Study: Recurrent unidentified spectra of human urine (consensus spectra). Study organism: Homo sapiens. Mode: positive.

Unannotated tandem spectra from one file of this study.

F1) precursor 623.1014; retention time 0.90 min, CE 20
379.0322	100
114.0664	19
402.1010	15
136.0483	11
244.0794	5
420.1116	3

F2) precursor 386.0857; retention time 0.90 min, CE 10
264.0507	100
257.0597	8

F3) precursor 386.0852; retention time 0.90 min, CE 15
264.0503	100
257.0591	18
245.1494	6
210.0763	6
240.0323	6
142.0864	4

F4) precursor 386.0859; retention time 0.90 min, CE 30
264.0507	100
228.0402	5
219.0348	5
255.0455	5
154.0324	4
301.0349	3
257.0593	3

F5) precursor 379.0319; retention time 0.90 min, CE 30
114.0663	100
136.0482	48
205.0019	12
204.9291	7
185.0444	7
186.9913	5
158.9964	4
160.9745	4
223.0117	4
203.0542	4
161.0119	4
143.0016	3
203.0349	3

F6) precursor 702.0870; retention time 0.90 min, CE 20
458.0180	100
476.0286	61
380.9914	37
378.0612	27
458.0707	12
527.0937	10
399.0017	7
362.9809	6
96.0446	5
301.0347	4
396.0716	4
545.1043	4

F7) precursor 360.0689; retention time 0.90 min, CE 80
117.0852	100
99.0429	15
98.0351	13
75.0634	11
116.0773	6

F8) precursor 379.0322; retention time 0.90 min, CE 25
114.0660	100
136.0480	54
379.0325	4

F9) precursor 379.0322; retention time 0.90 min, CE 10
379.0322	100
114.0660	24
136.0479	15

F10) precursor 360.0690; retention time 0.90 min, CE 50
117.0851	100
116.0774	5

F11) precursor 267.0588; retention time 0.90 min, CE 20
267.0588	100
58.0647	1
249.8724	1
56.0490	1

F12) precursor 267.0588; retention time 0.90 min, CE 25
267.0587	100
58.0647	4
249.8724	3
56.0491	2
199.9878	1
136.0615	1
248.8848	1
130.0494	1

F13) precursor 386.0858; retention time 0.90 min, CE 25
264.0507	100
257.0595	12
154.0325	6
240.0323	4

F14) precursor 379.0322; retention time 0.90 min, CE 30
114.0659	100
136.0479	44

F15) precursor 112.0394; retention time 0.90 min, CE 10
112.0394	100
95.0367	2

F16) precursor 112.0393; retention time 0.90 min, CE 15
112.0393	100
95.0367	6

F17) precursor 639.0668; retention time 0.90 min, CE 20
413.0076	100
639.0667	51
526.0078	43
544.0183	36
396.0828	25
394.9997	21
431.0184	10
418.0744	8
114.0663	7
414.0935	7
277.0931	5
446.0507	5
260.0532	3
96.0445	3
267.0587	3

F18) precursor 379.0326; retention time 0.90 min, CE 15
114.0665	100
379.0326	79
136.0484	56
203.0554	5

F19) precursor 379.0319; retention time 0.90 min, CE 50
114.0658	100
136.0478	6
174.0910	3

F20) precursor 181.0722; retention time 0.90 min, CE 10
181.0721	100
163.0425	1

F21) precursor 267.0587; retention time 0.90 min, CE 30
267.0587	100
249.8722	26
58.0646	23
187.9165	12
199.9875	8
248.8852	7
205.9269	7
136.0614	4
172.9519	2
249.9896	2
56.0489	2
154.9412	2
129.0544	2
164.9296	1
169.9068	1

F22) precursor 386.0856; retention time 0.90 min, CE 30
264.0506	100
257.0594	15
154.0324	13
219.0346	7
240.0321	7
255.0453	5
301.0348	4
228.0405	4
246.0403	3

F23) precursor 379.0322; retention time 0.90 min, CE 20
114.0663	100
136.0483	57
379.0324	16

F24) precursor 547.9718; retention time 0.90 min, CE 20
197.9830	100
118.0262	46
372.9770	8
96.0443	6

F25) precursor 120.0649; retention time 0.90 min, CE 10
61.0399	100
58.0654	5
120.0647	4

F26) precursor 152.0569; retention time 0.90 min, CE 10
152.0569	100
110.0602	1

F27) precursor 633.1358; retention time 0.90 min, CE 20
277.0933	100
114.0664	24

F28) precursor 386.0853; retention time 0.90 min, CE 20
264.0504	100
257.0592	14
240.0325	5

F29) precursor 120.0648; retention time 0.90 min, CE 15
61.0399	100
58.0655	4
120.0647	3

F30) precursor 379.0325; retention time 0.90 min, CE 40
114.0664	100
136.0484	21
135.0406	3

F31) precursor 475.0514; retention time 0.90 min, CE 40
301.0348	100
238.9979	47
214.9979	29
283.0242	25
319.0453	20
196.9873	20
257.0085	10
143.0018	9
214.0026	8
241.0135	7
195.9920	6
226.9979	6
98.9756	5
114.0664	5
161.0124	4
233.0087	4
265.0137	3
223.0028	3

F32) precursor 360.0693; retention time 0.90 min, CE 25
117.0853	100
360.0695	3

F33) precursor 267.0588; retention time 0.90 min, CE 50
187.9166	100
205.9272	47
249.8724	20
58.0647	19
188.9243	9
186.9290	8
170.9138	8
248.8849	6
56.0491	5
168.9186	5
154.9414	4
55.9340	4
136.0616	4
172.9520	3
84.0440	3

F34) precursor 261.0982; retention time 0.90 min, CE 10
114.0660	100
261.0982	32
115.0692	6

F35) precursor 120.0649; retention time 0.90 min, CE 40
61.0399	100
58.0655	5
120.0647	4

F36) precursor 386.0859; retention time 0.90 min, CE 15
264.0507	100
257.0596	6

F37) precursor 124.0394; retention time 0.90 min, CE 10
124.0394	100
124.0754	1
124.0866	1

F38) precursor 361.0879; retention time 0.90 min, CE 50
123.0548	100
169.0604	18
209.0918	15
281.8991	14
191.0812	10
219.0761	9
167.0446	8
96.0677	8
125.0705	8
163.0862	7
207.0761	7
151.0498	6
263.8884	6
179.0812	5
107.0599	4
124.0580	4
153.0654	3
95.0598	3

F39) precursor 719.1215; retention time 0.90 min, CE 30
301.0348	100
319.0453	24
369.0611	21
283.0242	21
371.0405	13
395.0402	10
457.0405	9
439.0301	6
413.0513	5
343.0455	4
475.0514	4
389.0512	3

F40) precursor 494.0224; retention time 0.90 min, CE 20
301.9947	100
320.0052	84
476.0112	24
494.0224	17
300.9966	10
388.0318	9
390.0105	6
432.0224	6
458.0006	6
